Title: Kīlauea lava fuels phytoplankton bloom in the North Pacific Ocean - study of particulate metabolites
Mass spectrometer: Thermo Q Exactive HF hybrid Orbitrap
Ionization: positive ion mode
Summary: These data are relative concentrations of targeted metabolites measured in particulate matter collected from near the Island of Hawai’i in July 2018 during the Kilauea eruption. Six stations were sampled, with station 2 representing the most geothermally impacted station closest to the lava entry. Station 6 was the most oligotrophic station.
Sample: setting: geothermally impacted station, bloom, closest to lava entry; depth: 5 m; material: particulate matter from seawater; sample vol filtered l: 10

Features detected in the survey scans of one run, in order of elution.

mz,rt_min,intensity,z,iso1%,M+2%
219.1340,1.10,1.5e5,-,-,-
217.1546,1.10,9.9e4,-,-,-
289.0842,1.10,7.5e4,-,-,-
262.1474,1.10,6.2e4,-,-,-
262.9128,1.10,5.0e4,-,-,-
194.0098,1.10,4.2e4,-,-,-
101.0281,1.10,4.1e4,-,-,-
241.1047,1.10,1.2e5,-,-,-
246.1449,1.10,9.9e4,-,-,-
294.1814,1.10,9.8e4,-,-,-
112.0509,1.10,6.7e4,-,-,-
94.5467,1.11,2.9e5,-,-,-
296.1137,1.11,2.3e5,-,-,-
276.1079,1.11,1.2e5,-,-,-
144.0656,1.11,8.1e4,-,-,-
253.1183,1.11,7.7e4,-,-,-
127.1249,1.12,3.1e5,-,-,-
180.0517,1.12,2.8e5,-,-,-
173.1303,1.12,2.8e5,-,-,-
189.1235,1.12,2.5e5,-,-,-
202.0336,1.12,1.1e5,-,-,-
129.1345,1.12,1.0e5,-,-,-
109.0923,1.12,7.9e4,-,-,-
154.9803,1.12,4.7e4,-,-,-
311.1239,1.12,4.1e4,-,-,-
149.0598,1.13,1.1e5,-,-,-
99.0141,1.13,1.0e5,-,-,-
93.0704,1.13,6.9e4,-,-,-
131.0493,1.13,5.4e4,-,-,-
140.5337,1.13,5.2e4,-,-,-
101.0534,1.13,4.8e4,-,-,-
274.1762,1.13,4.8e4,-,-,-
179.9812,1.13,4.5e4,-,-,-
369.0507,1.13,4.2e4,-,-,-
213.1849,1.13,4.1e4,-,-,-
103.0547,1.13,4.6e5,-,-,-
218.9747,1.13,3.4e5,-,-,-
165.0911,1.13,2.3e5,-,-,-
110.5220,1.13,1.4e5,-,-,-
206.1388,1.13,1.3e5,-,-,-
